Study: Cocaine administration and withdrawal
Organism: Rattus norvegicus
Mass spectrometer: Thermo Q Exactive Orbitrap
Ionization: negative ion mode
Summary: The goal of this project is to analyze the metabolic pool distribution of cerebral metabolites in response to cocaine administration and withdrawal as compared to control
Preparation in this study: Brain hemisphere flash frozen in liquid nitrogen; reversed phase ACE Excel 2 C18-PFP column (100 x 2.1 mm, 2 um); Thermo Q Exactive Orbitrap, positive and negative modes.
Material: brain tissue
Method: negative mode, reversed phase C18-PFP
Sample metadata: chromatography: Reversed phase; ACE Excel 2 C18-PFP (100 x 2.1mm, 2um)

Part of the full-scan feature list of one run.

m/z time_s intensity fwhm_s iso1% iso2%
368.3 305 5.8e3 5 - -
412.2 306 1.1e4 2 - -
113.0 306 8.6e3 16 - -
245.1 306 8.4e3 1 - -
396.2 306 7.4e3 5 - -
367.3 306 7.3e3 4 - -
382.3 306 1.2e4 3 - -
892.3 306 1.0e4 5 - -
633.3 306 6.4e3 4 - -
645.5 306 5.9e3 6 - -
932.9 306 5.7e3 8 - -
704.2 306 5.5e3 5 70 -
315.2 307 2.7e4 2 - -
900.5 307 1.6e4 4 - -
765.2 307 8.4e3 2 - -
722.1 307 6.3e3 4 - -
609.5 307 6.3e3 6 - -
941.0 307 6.1e3 6 - -
842.4 307 5.6e3 3 - -
301.1 307 2.3e4 3 28 -
463.2 307 1.9e4 2 - -
976.9 307 1.4e4 5 - -
432.3 307 1.0e4 2 - -
973.3 307 6.6e3 3 - -
745.3 307 6.1e3 3 - -
882.0 307 5.9e3 2 - -
431.4 307 5.6e3 3 - -
527.3 307 5.3e3 4 - -
329.3 308 2.9e4 2 - -
288.2 308 1.8e4 2 - -
337.2 308 1.8e4 3 22 -
845.4 308 1.8e4 2 - -
233.2 308 1.5e4 3 - -
792.6 308 1.4e4 3 - -
992.3 308 1.4e4 3 - -
703.2 308 1.3e4 3 - -
829.3 308 8.4e3 3 - -
724.9 308 7.5e3 2 - -
421.3 308 7.1e3 3 - -
437.2 308 6.7e3 3 45 -
905.1 308 6.4e3 4 - -
675.2 308 5.4e3 2 70 -
697.4 308 5.1e3 5 - -
560.0 308 5.1e3 2 - -
498.3 308 2.1e4 2 - -
680.6 308 1.3e4 2 - -
499.3 308 1.3e4 3 49 -
229.1 308 1.3e4 3 - -
362.2 308 7.0e3 6 - -
931.4 308 7.0e3 3 - -
423.4 308 5.4e3 9 - -
539.0 308 5.3e3 4 - -
448.4 308 3.4e4 2 41 -
679.2 308 2.4e4 2 - -
740.7 308 1.7e4 2 - -
997.9 308 1.2e4 2 - -
784.9 308 1.1e4 3 - -
701.1 308 1.1e4 4 - -
430.2 308 1.0e4 5 - -
887.0 308 9.1e3 3 - -
882.4 308 8.8e3 3 - -
739.6 308 7.1e3 4 - -
95.0 308 6.7e3 11 - -
794.4 308 5.6e3 2 - -
304.3 309 2.0e4 2 - -
408.4 309 1.1e4 2 - -
721.4 309 8.8e3 5 - -
722.6 309 8.0e3 2 - -
515.2 309 6.0e3 3 - -
738.5 309 5.5e3 2 - -
402.3 309 2.8e4 2 - -
305.3 309 1.2e4 2 - -
513.2 309 1.0e4 2 - -
962.8 309 8.2e3 5 - -
903.1 309 7.9e3 2 - -
816.2 309 7.6e3 5 - -
515.5 309 7.6e3 4 - -
256.3 309 7.0e3 3 - -
540.6 309 5.4e3 8 - -
470.7 310 2.7e4 3 - -
496.0 310 2.6e4 3 25 -
881.5 310 1.1e4 2 - -
401.3 310 9.9e3 2 - -
863.8 310 9.5e3 3 - -
469.4 310 8.9e3 3 - -
416.3 310 8.6e3 9 - -
949.9 310 7.9e3 6 - -
818.8 310 7.3e3 4 - -
999.4 310 6.9e3 3 - -
805.0 310 6.1e3 4 - -
733.1 310 5.9e3 4 - -
336.2 310 5.3e3 3 - -
757.2 310 5.1e3 2 - -
270.2 310 3.3e4 2 - -
939.3 310 2.3e4 2 - -
475.0 310 1.9e4 2 - -
203.2 310 1.8e4 2 - -
779.3 310 1.8e4 4 - -
493.5 310 1.8e4 2 - -
470.4 310 1.6e4 4 - -
